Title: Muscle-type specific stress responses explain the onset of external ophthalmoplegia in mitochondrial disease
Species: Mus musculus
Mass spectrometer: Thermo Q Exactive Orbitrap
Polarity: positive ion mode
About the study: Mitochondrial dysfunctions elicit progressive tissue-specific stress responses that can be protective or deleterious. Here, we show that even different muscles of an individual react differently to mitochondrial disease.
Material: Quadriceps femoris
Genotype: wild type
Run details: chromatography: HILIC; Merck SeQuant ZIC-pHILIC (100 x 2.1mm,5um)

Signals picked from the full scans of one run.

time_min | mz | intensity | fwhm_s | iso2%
16.15 | 176.962 | 1.7e5 | 66 | -
16.17 | 136.022 | 4.4e5 | 143 | -
16.29 | 112.087 | 2.2e6 | 29 | -
16.31 | 72.081 | 4.4e5 | 181 | -
16.31 | 100.112 | 1.7e5 | 120 | -
16.45 | 59.061 | 1.4e6 | 5 | -
16.45 | 255.098 | 2.6e5 | 34 | -
16.51 | 61.040 | 1.2e6 | 60 | -
16.53 | 104.071 | 1.8e6 | 16 | -
16.53 | 83.060 | 1.4e6 | 11 | -
16.53 | 90.055 | 6.8e5 | 44 | -
16.59 | 137.046 | 3.5e5 | 17 | -
16.59 | 218.984 | 3.0e5 | 63 | -
16.61 | 139.123 | 4.1e5 | 85 | -
16.77 | 104.071 | 1.2e6 | 7 | -
16.77 | 83.060 | 1.2e6 | 7 | -
16.81 | 137.071 | 1.4e6 | 20 | -
16.85 | 112.087 | 1.3e6 | 44 | -
16.87 | 59.061 | 1.5e6 | 20 | -
16.87 | 69.045 | 3.1e5 | 166 | -
16.89 | 137.046 | 3.8e5 | 42 | -
17.13 | 61.040 | 1.1e6 | 7 | -
17.15 | 203.007 | 7.6e5 | 72 | -
17.15 | 259.957 | 1.4e5 | 48 | -
17.17 | 212.087 | 1.7e5 | 8 | -
17.21 | 139.123 | 4.7e5 | 40 | -
17.21 | 212.104 | 1.6e5 | 19 | -
17.31 | 212.085 | 1.7e5 | 77 | -
17.37 | 104.071 | 2.0e6 | 6 | -
17.37 | 59.061 | 1.6e6 | 31 | -
17.37 | 61.040 | 1.4e6 | 35 | -
17.37 | 83.060 | 1.4e6 | 11 | -
17.37 | 90.055 | 7.1e5 | 43 | -
17.55 | 118.086 | 2.5e6 | 7 | -
17.61 | 59.061 | 1.3e6 | 8 | -
17.71 | 114.066 | 2.7e6 | 7 | -
17.71 | 139.123 | 4.3e5 | 16 | -
17.93 | 114.066 | 2.9e6 | 10 | -
17.97 | 166.046 | 1.4e5 | 205 | -
17.97 | 212.106 | 1.4e5 | 40 | -
18.05 | 118.086 | 2.8e6 | 36 | -
18.05 | 83.060 | 1.1e6 | 40 | -
18.11 | 137.046 | 3.8e5 | 87 | -
18.11 | 212.087 | 1.4e5 | 25 | -
18.11 | 74.095 | 1.3e5 | 16 | -
18.13 | 104.071 | 1.6e6 | 40 | -
18.15 | 59.061 | 1.5e6 | 29 | -
18.17 | 61.040 | 1.4e6 | 53 | -
18.25 | 118.086 | 2.3e6 | 6 | -
18.49 | 118.086 | 2.5e6 | 12 | -
18.59 | 59.061 | 1.6e6 | 7 | -
18.61 | 118.086 | 2.7e6 | 10 | -
18.61 | 104.071 | 1.5e6 | 12 | -
18.61 | 83.060 | 9.8e5 | 12 | -
18.61 | 69.045 | 2.9e5 | 37 | -
18.63 | 139.123 | 4.9e5 | 26 | -
18.63 | 136.022 | 3.7e5 | 23 | -
18.69 | 300.645 | 2.3e5 | 274 | -
18.71 | 160.076 | 2.1e5 | 74 | -
18.71 | 212.085 | 1.4e5 | 38 | -
18.75 | 118.086 | 2.7e6 | 7 | -
18.75 | 61.040 | 1.3e6 | 22 | -
18.75 | 88.087 | 4.3e5 | 29 | -
18.83 | 137.046 | 2.7e5 | 10 | -
18.89 | 59.061 | 1.3e6 | 13 | -
18.91 | 118.086 | 2.6e6 | 14 | -
18.91 | 83.060 | 8.7e5 | 7 | -
19.07 | 118.086 | 2.6e6 | 6 | -
19.07 | 83.060 | 8.8e5 | 12 | -
19.07 | 69.045 | 2.6e5 | 16 | -
19.09 | 136.022 | 3.7e5 | 12 | -
19.31 | 104.071 | 2.1e6 | 10 | -
19.31 | 214.090 | 1.6e6 | 153 | -
19.31 | 61.040 | 1.6e6 | 20 | -
19.31 | 123.040 | 1.5e6 | 207 | -
19.31 | 83.060 | 1.1e6 | 26 | -
19.31 | 143.040 | 9.8e5 | 130 | -
19.31 | 119.040 | 8.0e5 | 37 | -
19.31 | 139.123 | 6.3e5 | 126 | -
19.31 | 136.022 | 5.5e5 | 13 | -
19.31 | 139.018 | 5.2e5 | 105 | -
19.31 | 164.067 | 4.3e5 | 264 | -
19.31 | 137.046 | 3.7e5 | 109 | -
19.31 | 198.001 | 3.4e5 | 10 | -
19.31 | 199.990 | 3.3e5 | 24 | -
19.31 | 141.051 | 3.0e5 | 277 | -
19.31 | 69.045 | 2.9e5 | 22 | -
19.31 | 193.134 | 2.8e5 | 10 | -
19.31 | 195.088 | 2.7e5 | 153 | -
19.31 | 212.106 | 1.8e5 | 28 | -
19.31 | 212.085 | 1.8e5 | 18 | -
19.31 | 180.003 | 1.7e5 | 11 | -
19.31 | 212.087 | 1.6e5 | 7 | -
19.31 | 201.030 | 1.4e5 | 11 | -
19.31 | 58.065 | 1.4e5 | 61 | -
19.31 | 149.023 | 1.3e5 | 495 | -
19.31 | 173.081 | 1.3e5 | 26 | -
19.37 | 197.017 | 1.8e5 | 35 | -
19.37 | 175.990 | 1.4e5 | 146 | -
19.39 | 114.066 | 2.8e6 | 7 | -
